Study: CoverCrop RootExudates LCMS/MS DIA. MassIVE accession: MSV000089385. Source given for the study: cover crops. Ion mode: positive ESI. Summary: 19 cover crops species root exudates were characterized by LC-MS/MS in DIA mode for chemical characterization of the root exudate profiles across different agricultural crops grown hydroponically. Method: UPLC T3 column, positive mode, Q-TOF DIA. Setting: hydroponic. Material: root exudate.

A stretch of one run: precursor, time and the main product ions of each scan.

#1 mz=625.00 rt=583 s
ProductMz	I
383.205	1.00
427.210	0.43
384.208	0.15
327.142	0.13
428.213	0.11
515.262	0.11
520.322	0.08
542.334	0.07
581.366	0.07
539.284	0.05
281.143	0.05
498.309	0.04
520.823	0.04
267.122	0.04
623.304	0.04
542.836	0.04
385.211	0.03
564.348	0.03
516.265	0.03

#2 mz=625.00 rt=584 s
ProductMz	I
383.204	1.00
427.209	0.20
384.208	0.18
327.141	0.11
515.262	0.06
428.212	0.05
542.334	0.05
267.121	0.04
520.321	0.04
281.139	0.03

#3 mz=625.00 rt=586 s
ProductMz	I
383.205	1.00
384.208	0.20
623.304	0.14
515.262	0.13
539.283	0.12
427.209	0.12
608.374	0.09
327.142	0.08
228.233	0.06
608.876	0.06
513.247	0.05
601.298	0.05
586.360	0.04
383.403	0.04
267.122	0.04
133.086	0.04
516.266	0.04
540.286	0.03
279.094	0.03

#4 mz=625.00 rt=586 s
ProductMz	I
383.204	1.00
623.304	0.31
515.261	0.28
427.210	0.26
539.282	0.24
384.207	0.19
601.297	0.13
608.372	0.12
513.246	0.10
228.233	0.09
133.087	0.07
327.142	0.07
608.875	0.07
516.265	0.07
279.094	0.06
428.213	0.06
540.285	0.06
201.047	0.05
586.361	0.05
602.301	0.04
84.960	0.04
267.122	0.04

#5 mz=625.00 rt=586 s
ProductMz	I
383.204	1.00
623.303	0.69
427.209	0.67
515.261	0.65
539.282	0.45
601.298	0.39
513.246	0.23
384.207	0.19
516.266	0.17
133.086	0.16
608.373	0.16
279.093	0.16
428.213	0.16
201.046	0.15
228.233	0.15
540.286	0.12
602.302	0.12
84.960	0.11
371.164	0.10
399.179	0.09
210.087	0.09
608.875	0.09

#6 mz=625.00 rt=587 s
ProductMz	I
623.304	1.00
427.209	0.99
515.261	0.96
601.297	0.60
383.204	0.60
539.283	0.59
513.246	0.33
516.266	0.27
428.212	0.24
279.094	0.21
133.087	0.21
201.047	0.21
602.301	0.18
399.178	0.16
371.165	0.16
84.960	0.14
540.285	0.14
210.086	0.13
319.225	0.13
228.232	0.12
608.373	0.12
98.962	0.12

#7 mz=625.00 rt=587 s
ProductMz	I
515.261	1.00
427.209	0.97
623.303	0.92
601.298	0.51
539.282	0.46
513.246	0.36
383.204	0.30
516.266	0.28
428.213	0.22
279.094	0.21
201.046	0.20
399.179	0.20
133.087	0.17
602.302	0.15
84.960	0.14
371.164	0.13
434.255	0.12
210.086	0.12
540.286	0.12
319.225	0.11
98.962	0.11
353.210	0.10

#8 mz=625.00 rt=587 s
ProductMz	I
515.261	1.00
623.304	0.72
427.209	0.69
513.245	0.37
601.299	0.36
539.282	0.33
516.266	0.27
399.179	0.19
279.094	0.16
428.213	0.16
201.047	0.15
383.203	0.15
434.255	0.13
353.210	0.12
84.960	0.11
602.303	0.11
133.087	0.11
371.163	0.11
514.249	0.10
429.222	0.09
540.287	0.09
210.087	0.08

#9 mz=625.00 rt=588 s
ProductMz	I
515.261	1.00
623.304	0.66
427.209	0.55
513.246	0.34
539.283	0.28
516.265	0.27
601.298	0.25
399.179	0.18
353.210	0.15
201.046	0.14
279.094	0.14
428.213	0.12
383.204	0.10
434.257	0.10
84.960	0.09
514.248	0.09
371.164	0.09
540.287	0.08
456.268	0.08
602.301	0.08
429.222	0.08
133.086	0.07

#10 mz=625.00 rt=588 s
ProductMz	I
515.261	1.00
623.303	0.60
427.209	0.43
513.246	0.31
516.266	0.28
539.282	0.26
601.297	0.20
399.179	0.19
353.209	0.17
201.046	0.12
279.093	0.11
428.212	0.10
456.268	0.09
84.960	0.08
434.255	0.08
371.164	0.08
383.204	0.08
514.249	0.07
319.223	0.07
429.224	0.06
98.962	0.06
540.286	0.06

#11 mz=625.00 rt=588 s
ProductMz	I
515.262	1.00
623.304	0.60
427.209	0.42
513.246	0.29
516.266	0.28
539.283	0.24
399.179	0.21
353.209	0.20
601.298	0.20
279.093	0.15
201.047	0.14
456.269	0.11
428.213	0.10
319.224	0.10
84.960	0.10
409.221	0.09
514.251	0.08
371.164	0.08
478.282	0.07
434.255	0.07
383.205	0.06
98.962	0.06

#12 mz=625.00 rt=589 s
ProductMz	I
515.261	1.00
623.303	0.66
427.209	0.47
516.265	0.27
513.245	0.26
539.282	0.24
601.298	0.23
399.179	0.22
353.208	0.19
279.093	0.18
201.047	0.16
409.220	0.16
428.213	0.11
319.224	0.10
84.960	0.10
456.268	0.10
371.164	0.09
478.282	0.09
429.223	0.08
98.962	0.07
602.302	0.07
383.204	0.06

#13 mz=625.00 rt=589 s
ProductMz	I
515.261	1.00
623.304	0.69
427.209	0.50
516.265	0.27
601.299	0.26
409.219	0.25
399.179	0.21
539.283	0.21
513.245	0.21
279.094	0.18
201.046	0.17
353.209	0.15
84.960	0.12
428.211	0.11
319.223	0.11
371.163	0.09
478.282	0.09
411.093	0.09
98.962	0.09
602.303	0.07
456.268	0.07
429.223	0.07

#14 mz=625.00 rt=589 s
ProductMz	I
515.261	1.00
623.304	0.66
427.209	0.47
409.220	0.31
516.265	0.27
601.299	0.24
399.179	0.17
411.094	0.17
539.282	0.17
279.094	0.16
201.047	0.15
513.246	0.15
428.213	0.12
84.960	0.11
371.163	0.10
98.962	0.09
319.224	0.09
353.211	0.09
478.282	0.07
602.303	0.07
429.222	0.07
100.076	0.07

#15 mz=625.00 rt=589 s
ProductMz	I
515.262	1.00
623.303	0.52
427.209	0.41
409.220	0.28
516.265	0.26
411.094	0.22
601.299	0.19
279.095	0.15
201.047	0.13
399.179	0.11
539.284	0.11
513.246	0.11
428.214	0.10
371.163	0.10
84.960	0.09
319.225	0.08
412.094	0.08
98.962	0.08
602.301	0.06
410.224	0.06
100.076	0.06
429.223	0.05

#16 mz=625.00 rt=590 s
ProductMz	I
515.261	1.00
623.304	0.38
427.208	0.34
411.093	0.30
516.265	0.27
409.219	0.22
601.298	0.14
279.094	0.13
201.047	0.12
412.093	0.10
513.246	0.09
539.282	0.08
84.960	0.08
371.165	0.08
428.213	0.08
399.179	0.08
413.092	0.07
497.272	0.07
281.052	0.06
319.224	0.06
98.962	0.06
429.224	0.05

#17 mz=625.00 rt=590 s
ProductMz	I
515.261	1.00
411.094	0.36
427.209	0.30
623.304	0.28
516.264	0.26
409.219	0.15
412.094	0.12
601.297	0.10
279.093	0.10
201.047	0.09
497.272	0.09
413.091	0.08
513.246	0.08
428.212	0.07
371.163	0.07
281.052	0.06
84.960	0.06
539.282	0.06
319.225	0.06
98.962	0.06
207.032	0.05
399.180	0.05

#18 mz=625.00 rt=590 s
ProductMz	I
515.262	1.00
411.093	0.42
427.209	0.32
516.265	0.26
623.303	0.23
412.094	0.15
279.094	0.13
497.272	0.13
201.047	0.13
409.219	0.10
601.298	0.10
413.092	0.09
513.246	0.08
281.051	0.08
84.960	0.08
428.213	0.07
371.162	0.07
539.283	0.06
207.032	0.06
319.224	0.06
172.169	0.06
382.247	0.05

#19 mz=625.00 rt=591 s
ProductMz	I
515.261	1.00
411.093	0.47
427.208	0.33
516.264	0.28
623.303	0.21
497.272	0.17
412.094	0.15
279.093	0.14
201.046	0.13
172.170	0.12
413.092	0.10
601.299	0.09
281.051	0.09
513.245	0.09
84.960	0.08
428.211	0.07
207.032	0.07
98.962	0.07
371.163	0.07
382.247	0.07
319.224	0.07
409.220	0.06

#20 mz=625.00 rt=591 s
ProductMz	I
515.261	1.00
411.094	0.57
427.209	0.38
516.265	0.27
172.170	0.23
623.304	0.23
497.272	0.23
412.094	0.19
279.093	0.18
201.047	0.17
281.051	0.12
413.091	0.12
84.960	0.11
207.033	0.10
319.224	0.10
428.213	0.10
371.162	0.09
513.246	0.09
601.296	0.09
382.247	0.08
439.209	0.08
539.282	0.08

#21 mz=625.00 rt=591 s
ProductMz	I
515.261	1.00
411.093	0.60
427.209	0.44
172.170	0.34
497.272	0.27
623.303	0.26
516.265	0.25
279.093	0.23
201.047	0.22
412.095	0.20
319.224	0.15
84.960	0.13
413.091	0.13
281.051	0.12
98.962	0.12
254.249	0.12
441.283	0.11
371.163	0.11
428.213	0.10
439.210	0.10
601.298	0.10
513.245	0.09

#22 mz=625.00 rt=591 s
ProductMz	I
515.262	1.00
411.094	0.66
427.210	0.49
172.170	0.39
623.304	0.34
497.273	0.31
516.266	0.30
279.094	0.27
201.047	0.25
412.095	0.20
319.225	0.19
84.960	0.17
441.283	0.17
371.164	0.15
439.210	0.14
98.962	0.14
413.094	0.14
429.224	0.13
254.248	0.13
513.248	0.12
207.033	0.12
281.051	0.11

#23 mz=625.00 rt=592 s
ProductMz	I
515.261	1.00
411.094	0.55
427.209	0.51
623.304	0.44
172.170	0.33
497.273	0.32
279.093	0.31
201.047	0.30
516.264	0.26
319.224	0.21
84.960	0.20
441.283	0.20
412.093	0.19
429.225	0.16
98.961	0.16
439.210	0.15
371.162	0.14
513.247	0.12
601.296	0.12
413.092	0.12
428.213	0.11
100.075	0.10

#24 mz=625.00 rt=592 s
ProductMz	I
515.262	1.00
427.209	0.43
623.304	0.42
411.094	0.38
201.046	0.29
497.273	0.29
516.265	0.27
279.093	0.27
172.170	0.23
319.224	0.22
84.960	0.20
429.225	0.20
441.283	0.17
371.163	0.16
98.962	0.16
412.094	0.13
439.210	0.13
513.246	0.13
453.293	0.13
475.303	0.13
601.299	0.12
100.076	0.12

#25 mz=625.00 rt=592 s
ProductMz	I
515.261	1.00
623.304	0.45
427.209	0.37
279.094	0.31
411.094	0.29
497.274	0.29
201.047	0.27
516.265	0.27
319.225	0.26
429.224	0.22
513.247	0.20
84.960	0.19
371.163	0.17
98.962	0.16
475.305	0.16
172.170	0.14
453.292	0.14
441.284	0.13
601.299	0.13
100.076	0.11
539.282	0.11
439.211	0.11

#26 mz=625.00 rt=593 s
ProductMz	I
515.261	1.00
623.304	0.45
427.210	0.37
279.094	0.35
201.046	0.33
516.265	0.28
319.225	0.27
513.246	0.26
497.272	0.23
429.224	0.22
84.960	0.21
475.305	0.20
411.095	0.20
371.162	0.18
98.962	0.18
601.299	0.16
453.293	0.16
100.076	0.12
441.283	0.11
503.353	0.10
327.250	0.10
301.075	0.10

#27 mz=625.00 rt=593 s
ProductMz	I
515.261	1.00
201.046	0.44
279.094	0.43
623.304	0.43
427.209	0.40
513.246	0.37
319.223	0.34
84.960	0.28
497.272	0.28
475.306	0.25
516.265	0.25
429.224	0.24
371.164	0.24
453.291	0.24
98.962	0.23
601.298	0.21
100.076	0.18
301.076	0.16
355.245	0.14
503.353	0.14
210.086	0.14
497.316	0.13

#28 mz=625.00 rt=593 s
ProductMz	I
515.262	1.00
279.094	0.55
201.047	0.52
513.246	0.52
623.303	0.50
497.273	0.45
319.224	0.45
427.209	0.45
84.960	0.39
475.305	0.38
371.162	0.37
453.290	0.35
98.962	0.33
516.266	0.28
429.225	0.27
100.077	0.26
503.356	0.24
601.299	0.24
497.321	0.20
431.278	0.18
301.075	0.18
327.250	0.18

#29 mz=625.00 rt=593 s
ProductMz	I
515.261	1.00
279.094	0.86
513.246	0.82
201.046	0.75
497.274	0.73
475.305	0.56
319.224	0.55
84.960	0.52
427.209	0.51
371.162	0.50
453.291	0.48
623.303	0.47
98.962	0.43
497.317	0.41
429.224	0.36
100.076	0.32
301.076	0.30
503.355	0.30
601.299	0.28
327.251	0.28
431.278	0.27
519.331	0.27

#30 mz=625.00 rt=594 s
ProductMz	I
279.094	1.00
513.246	0.94
201.047	0.85
497.271	0.82
515.262	0.81
319.224	0.67
475.305	0.65
371.163	0.63
84.960	0.60
453.293	0.58
98.962	0.56
427.210	0.54
497.320	0.54
623.305	0.52
503.357	0.46
431.280	0.40
429.225	0.38
519.330	0.37
100.076	0.35
301.076	0.33
453.794	0.33
409.266	0.33

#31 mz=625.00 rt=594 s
ProductMz	I
201.047	1.00
279.094	0.98
497.272	0.93
513.247	0.87
475.307	0.80
371.164	0.64
453.292	0.64
319.224	0.62
84.960	0.62
515.262	0.56
98.961	0.53
497.319	0.50
427.210	0.49
503.355	0.47
409.267	0.45
327.251	0.42
623.304	0.41
100.076	0.41
431.279	0.40
429.226	0.38
301.076	0.38
519.331	0.38

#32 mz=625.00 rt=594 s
ProductMz	I
201.047	1.00
279.094	0.88
475.304	0.86
497.271	0.81
319.224	0.80
513.247	0.69
371.163	0.66
453.292	0.65
98.962	0.61
84.960	0.61
327.250	0.58
551.283	0.57
409.264	0.51
503.355	0.50
429.224	0.49
515.262	0.48
497.319	0.48
519.330	0.45
427.209	0.43
623.303	0.41
431.278	0.38
301.076	0.38

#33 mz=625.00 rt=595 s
ProductMz	I
279.094	1.00
201.047	0.97
327.251	0.87
551.283	0.79
319.224	0.75
475.306	0.69
497.319	0.63
453.293	0.62
497.271	0.58
371.164	0.57
84.959	0.56
98.962	0.54
409.266	0.53
513.245	0.50
503.355	0.49
623.305	0.48
439.267	0.46
431.279	0.46
519.332	0.45
429.226	0.45
117.091	0.39
175.134	0.36

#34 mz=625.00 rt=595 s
ProductMz	I
327.251	1.00
551.283	0.85
201.046	0.75
279.094	0.70
319.224	0.68
439.266	0.56
475.304	0.56
371.163	0.51
497.317	0.51
84.960	0.48
98.962	0.46
453.292	0.44
409.264	0.43
429.225	0.43
519.330	0.41
399.272	0.39
431.279	0.39
497.274	0.37
515.259	0.37
513.246	0.36
503.354	0.36
100.076	0.34

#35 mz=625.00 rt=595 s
ProductMz	I
327.251	1.00
551.283	0.70
201.047	0.57
439.268	0.56
279.094	0.55
319.225	0.51
475.305	0.45
497.317	0.42
324.327	0.40
409.266	0.38
399.272	0.38
519.331	0.35
371.163	0.33
84.960	0.33
453.293	0.32
98.962	0.31
431.278	0.29
623.304	0.28
117.092	0.26
513.249	0.26
503.355	0.26
429.223	0.25

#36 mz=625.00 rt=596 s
ProductMz	I
327.251	1.00
551.283	0.56
324.326	0.50
319.225	0.44
439.267	0.44
201.047	0.43
279.094	0.39
409.265	0.33
399.272	0.33
497.318	0.31
475.305	0.31
84.960	0.28
519.331	0.27
98.961	0.25
453.293	0.25
371.163	0.23
431.279	0.22
311.296	0.21
117.092	0.21
175.134	0.20
601.299	0.20
623.306	0.20

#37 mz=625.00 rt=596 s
ProductMz	I
327.251	1.00
324.326	0.64
551.282	0.48
319.224	0.46
279.093	0.40
201.047	0.38
409.266	0.36
439.265	0.32
497.317	0.30
399.271	0.28
475.305	0.28
519.330	0.27
98.962	0.23
84.960	0.23
117.091	0.21
371.163	0.21
601.298	0.20
453.291	0.20
431.279	0.20
175.133	0.19
311.295	0.19
541.345	0.19

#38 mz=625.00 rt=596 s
ProductMz	I
327.251	1.00
324.326	0.76
319.225	0.56
551.283	0.54
409.266	0.46
279.094	0.43
201.047	0.42
497.317	0.28
98.962	0.28
519.331	0.27
84.960	0.26
475.305	0.24
431.278	0.23
439.267	0.23
175.133	0.22
541.344	0.22
399.272	0.22
117.091	0.21
601.297	0.21
371.163	0.20
453.292	0.19
563.361	0.19

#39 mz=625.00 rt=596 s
ProductMz	I
327.251	1.00
324.326	0.77
319.224	0.68
551.283	0.62
409.266	0.50
279.094	0.46
201.046	0.46
84.960	0.30
519.331	0.30
117.091	0.29
497.316	0.29
98.962	0.29
431.279	0.28
475.304	0.24
541.344	0.24
563.362	0.24
175.133	0.23
371.163	0.22
409.768	0.22
601.300	0.22
497.272	0.20
371.276	0.19

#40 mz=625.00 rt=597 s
ProductMz	I
327.250	1.00
319.224	0.99
324.326	0.91
551.282	0.82
409.265	0.73
279.094	0.65
201.046	0.64
519.330	0.42
98.962	0.40
117.091	0.39
409.768	0.38
497.274	0.37
84.960	0.35
541.346	0.34
371.163	0.33
497.318	0.33
431.278	0.31
475.304	0.31
175.133	0.30
563.358	0.28
453.293	0.28
371.276	0.27

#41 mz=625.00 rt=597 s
ProductMz	I
319.224	1.00
551.283	0.91
327.250	0.74
279.094	0.72
409.265	0.71
201.047	0.70
324.326	0.63
98.962	0.41
117.091	0.40
519.332	0.39
563.363	0.38
84.960	0.38
497.273	0.38
175.133	0.37
443.298	0.37
431.279	0.35
541.343	0.33
371.277	0.33
475.306	0.32
409.767	0.30
553.296	0.29
497.319	0.28

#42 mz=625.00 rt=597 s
ProductMz	I
551.283	1.00
319.225	0.99
409.266	0.88
201.047	0.69
327.251	0.67
279.094	0.65
443.298	0.62
98.962	0.48
324.327	0.43
371.276	0.43
84.960	0.42
519.334	0.39
497.271	0.39
143.086	0.38
563.364	0.38
117.091	0.36
409.768	0.36
175.133	0.36
431.279	0.35
553.300	0.32
100.076	0.30
497.317	0.29

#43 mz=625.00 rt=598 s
ProductMz	I
319.224	1.00
551.282	0.96
409.267	0.91
443.299	0.77
279.094	0.72
201.046	0.70
371.277	0.69
143.085	0.56
327.251	0.50
355.187	0.49
98.962	0.44
497.273	0.43
84.960	0.42
409.768	0.40
563.361	0.37
117.091	0.36
175.133	0.34
128.062	0.32
105.071	0.32
519.329	0.32
341.266	0.32
324.327	0.31

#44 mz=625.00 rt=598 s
ProductMz	I
143.086	1.00
371.277	1.00
319.226	0.88
409.267	0.86
279.095	0.75
551.283	0.72
201.047	0.71
443.298	0.66
355.188	0.65
327.252	0.44
128.063	0.44
427.210	0.43
497.275	0.41
84.960	0.40
98.962	0.40
563.363	0.37
241.160	0.37
409.769	0.35
117.091	0.35
527.263	0.33
157.102	0.31
415.304	0.31

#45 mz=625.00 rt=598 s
ProductMz	I
371.277	1.00
143.086	0.76
409.266	0.61
355.188	0.61
279.094	0.48
319.224	0.48
527.262	0.46
201.047	0.45
128.063	0.41
551.283	0.40
443.298	0.36
427.210	0.33
84.960	0.29
98.962	0.27
241.159	0.27
327.251	0.26
409.767	0.26
157.101	0.24
117.092	0.24
171.081	0.23
324.326	0.23
497.273	0.21

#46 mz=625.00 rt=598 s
ProductMz	I
371.277	1.00
143.086	0.64
527.262	0.62
355.188	0.48
409.266	0.41
324.326	0.37
128.062	0.35
279.094	0.34
201.047	0.33
319.225	0.32
427.209	0.27
551.284	0.25
241.159	0.23
157.102	0.21
443.299	0.21
98.962	0.21
84.960	0.18
528.265	0.18
171.080	0.18
429.317	0.17
327.251	0.17
372.280	0.17

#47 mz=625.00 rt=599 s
ProductMz	I
371.277	1.00
527.262	0.88
324.326	0.58
143.086	0.55
355.188	0.42
409.267	0.35
279.094	0.27
201.047	0.27
128.062	0.27
319.225	0.26
528.264	0.25
427.209	0.25
551.283	0.20
372.280	0.19
487.325	0.19
241.159	0.19
84.960	0.18
98.962	0.18
157.101	0.17
371.164	0.17
171.080	0.15
429.317	0.15

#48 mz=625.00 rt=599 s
ProductMz	I
527.261	1.00
371.277	0.85
324.327	0.73
355.188	0.37
143.086	0.35
409.267	0.30
528.265	0.27
487.325	0.23
201.047	0.22
279.094	0.22
128.063	0.19
427.211	0.18
372.281	0.17
325.330	0.17
529.364	0.16
319.225	0.16
371.163	0.16
98.962	0.16
551.283	0.15
429.319	0.14
84.960	0.14
157.102	0.13

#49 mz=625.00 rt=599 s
ProductMz	I
527.262	1.00
324.326	0.81
371.276	0.69
355.189	0.32
528.265	0.27
409.266	0.25
201.048	0.24
487.324	0.23
279.094	0.23
143.085	0.23
371.163	0.19
325.330	0.19
529.364	0.19
415.302	0.15
551.283	0.15
98.962	0.14
507.383	0.14
529.275	0.14
128.063	0.14
319.224	0.14
372.281	0.13
84.960	0.13

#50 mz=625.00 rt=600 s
ProductMz	I
527.262	1.00
324.327	0.85
371.277	0.53
355.188	0.31
371.163	0.28
528.266	0.27
409.267	0.27
415.303	0.24
279.094	0.24
201.047	0.24
487.324	0.23
529.364	0.20
551.283	0.20
339.158	0.19
325.330	0.18
529.274	0.18
143.085	0.15
98.962	0.15
105.070	0.15
507.383	0.14
385.291	0.14
84.960	0.14

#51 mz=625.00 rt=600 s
ProductMz	I
527.262	1.00
324.326	0.78
415.303	0.46
371.163	0.46
371.277	0.43
355.188	0.39
339.158	0.32
529.276	0.30
201.046	0.30
409.266	0.30
551.283	0.29
279.093	0.28
528.266	0.27
105.070	0.21
487.323	0.21
385.292	0.19
531.349	0.18
98.962	0.18
529.365	0.17
526.281	0.17
325.330	0.16
473.345	0.16

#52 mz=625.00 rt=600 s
ProductMz	I
415.303	1.00
527.262	0.95
371.163	0.82
324.326	0.64
355.187	0.58
339.158	0.49
529.276	0.47
551.283	0.43
279.093	0.40
105.070	0.39
201.047	0.38
409.266	0.35
371.276	0.35
531.350	0.34
526.283	0.30
548.295	0.29
385.292	0.27
570.308	0.27
365.146	0.25
98.962	0.24
528.265	0.24
504.269	0.23

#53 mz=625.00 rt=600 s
ProductMz	I
415.303	1.00
371.163	0.75
527.263	0.57
355.188	0.55
339.158	0.44
529.277	0.39
551.282	0.35
105.070	0.34
548.295	0.29
531.350	0.27
526.283	0.27
201.047	0.26
279.093	0.26
324.326	0.25
570.308	0.25
409.266	0.24
365.146	0.23
385.293	0.23
427.209	0.23
416.307	0.22
592.321	0.21
548.796	0.18

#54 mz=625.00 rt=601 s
ProductMz	I
415.303	1.00
371.163	0.73
355.188	0.64
527.263	0.44
339.158	0.40
105.070	0.30
529.276	0.29
570.307	0.27
427.209	0.25
279.094	0.25
365.145	0.25
551.284	0.24
201.047	0.24
548.294	0.23
592.320	0.21
526.282	0.20
416.305	0.20
614.332	0.19
409.267	0.18
531.350	0.18
385.292	0.18
570.809	0.17

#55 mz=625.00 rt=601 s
ProductMz	I
415.303	1.00
371.163	0.89
355.189	0.73
527.263	0.43
339.158	0.37
105.071	0.32
427.209	0.32
365.145	0.29
570.309	0.28
529.277	0.27
592.320	0.25
551.284	0.24
279.094	0.24
614.331	0.22
416.306	0.22
548.296	0.21
201.047	0.21
143.085	0.19
429.224	0.17
575.376	0.17
409.268	0.17
526.283	0.17

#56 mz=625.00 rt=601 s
ProductMz	I
371.162	1.00
415.303	0.96
355.188	0.87
527.262	0.42
339.158	0.38
427.209	0.37
365.145	0.33
105.070	0.30
614.331	0.28
201.046	0.28
592.321	0.27
529.276	0.27
279.094	0.26
570.308	0.26
459.329	0.26
551.282	0.25
143.086	0.23
429.224	0.22
424.145	0.21
575.376	0.21
416.306	0.20
429.319	0.20

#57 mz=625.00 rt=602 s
ProductMz	I
371.163	1.00
355.188	0.82
415.303	0.63
459.329	0.39
365.146	0.34
339.159	0.33
527.263	0.31
427.209	0.30
201.047	0.24
279.094	0.23
105.070	0.22
529.276	0.22
551.283	0.21
614.333	0.20
372.167	0.20
429.224	0.20
575.377	0.19
424.146	0.19
143.086	0.19
429.319	0.19
592.322	0.17
356.192	0.17

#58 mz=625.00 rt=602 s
ProductMz	I
371.163	1.00
355.188	0.64
459.329	0.53
415.303	0.37
365.145	0.32
427.209	0.24
339.158	0.24
551.281	0.21
429.318	0.19
424.145	0.19
279.094	0.19
201.047	0.18
372.166	0.18
527.261	0.17
529.277	0.17
614.332	0.16
429.224	0.15
105.070	0.15
143.085	0.15
619.401	0.14
406.173	0.13
441.224	0.13

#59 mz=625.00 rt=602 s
ProductMz	I
371.163	1.00
459.329	0.69
355.189	0.54
365.145	0.33
551.283	0.25
415.303	0.24
429.319	0.24
279.094	0.22
427.209	0.20
424.145	0.20
372.166	0.20
339.158	0.20
201.046	0.20
619.403	0.17
441.226	0.15
460.332	0.15
529.277	0.15
429.224	0.13
406.172	0.13
98.962	0.13
143.086	0.12
527.262	0.12

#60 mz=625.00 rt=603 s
ProductMz	I
371.163	1.00
459.329	0.75
355.188	0.33
365.145	0.32
551.282	0.28
429.318	0.22
201.046	0.20
279.094	0.19
427.210	0.19
424.146	0.19
372.165	0.18
460.332	0.17
339.159	0.15
529.277	0.15
619.403	0.14
415.302	0.13
441.224	0.13
473.345	0.12
443.239	0.12
406.173	0.12
429.224	0.11
503.354	0.11

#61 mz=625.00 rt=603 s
ProductMz	I
371.163	1.00
459.329	0.70
365.146	0.33
551.283	0.32
355.189	0.24
429.319	0.22
427.209	0.19
372.167	0.19
279.094	0.19
503.355	0.18
424.146	0.18
201.047	0.18
529.277	0.17
441.226	0.16
443.241	0.15
460.332	0.15
615.315	0.15
429.225	0.14
473.345	0.13
406.172	0.12
98.962	0.12
415.304	0.11

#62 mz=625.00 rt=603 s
ProductMz	I
371.163	1.00
459.328	0.59
551.282	0.40
365.146	0.34
503.354	0.33
279.094	0.23
201.047	0.23
615.313	0.22
427.209	0.22
429.319	0.21
443.240	0.21
441.225	0.19
424.145	0.19
372.166	0.18
529.276	0.17
473.345	0.17
429.224	0.16
460.334	0.15
355.189	0.14
527.261	0.14
406.173	0.13
385.293	0.13

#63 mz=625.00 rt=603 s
ProductMz	I
371.163	1.00
503.355	0.53
551.283	0.48
459.329	0.46
365.145	0.33
527.261	0.30
615.314	0.29
443.239	0.24
427.209	0.22
429.319	0.22
473.344	0.22
279.093	0.21
441.225	0.21
529.277	0.20
424.145	0.19
372.167	0.19
201.046	0.19
429.224	0.15
515.263	0.14
385.292	0.14
406.172	0.13
552.286	0.12
